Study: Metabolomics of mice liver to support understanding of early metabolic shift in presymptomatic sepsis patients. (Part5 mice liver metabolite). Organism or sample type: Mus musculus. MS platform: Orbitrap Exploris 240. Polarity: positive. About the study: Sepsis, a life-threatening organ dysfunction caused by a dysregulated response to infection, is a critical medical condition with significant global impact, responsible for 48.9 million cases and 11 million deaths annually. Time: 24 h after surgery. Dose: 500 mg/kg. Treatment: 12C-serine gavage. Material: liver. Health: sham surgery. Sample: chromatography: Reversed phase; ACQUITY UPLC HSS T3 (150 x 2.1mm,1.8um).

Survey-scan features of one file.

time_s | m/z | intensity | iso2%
357 | 645.876 | 1.6e6 | -
357 | 313.122 | 7.1e5 | -
357 | 253.152 | 6.6e5 | -
357 | 430.920 | 6.4e5 | -
357 | 554.330 | 4.8e5 | -
357 | 389.205 | 3.1e5 | -
357 | 755.078 | 2.7e5 | -
357 | 698.374 | 2.1e5 | -
357 | 566.811 | 1.9e5 | -
357 | 394.744 | 1.8e5 | -
357 | 581.311 | 1.8e5 | -
357 | 486.303 | 1.8e5 | -
357 | 524.284 | 1.7e5 | -
357 | 446.261 | 1.5e5 | -
358 | 350.217 | 1.4e6 | -
358 | 524.822 | 1.3e6 | -
358 | 310.174 | 9.4e5 | -
358 | 199.144 | 8.4e5 | -
358 | 405.733 | 7.1e5 | -
358 | 450.209 | 6.5e5 | -
358 | 250.093 | 6.3e5 | -
358 | 361.198 | 6.1e5 | -
358 | 540.179 | 4.2e5 | -
358 | 480.785 | 3.2e5 | -
358 | 344.228 | 3.1e5 | -
358 | 444.293 | 2.6e5 | -
358 | 580.692 | 2.6e5 | -
358 | 425.251 | 2.6e5 | -
359 | 831.421 | 4.3e5 | -
359 | 283.126 | 4.0e5 | -
359 | 572.312 | 3.3e5 | -
359 | 473.572 | 2.2e5 | -
359 | 197.128 | 2.0e5 | -
359 | 709.855 | 1.8e5 | -
359 | 358.197 | 1.7e5 | -
359 | 607.325 | 1.6e5 | -
359 | 853.403 | 1.5e5 | -
359 | 343.531 | 7.5e5 | -
359 | 542.042 | 6.2e5 | -
359 | 401.287 | 6.1e5 | -
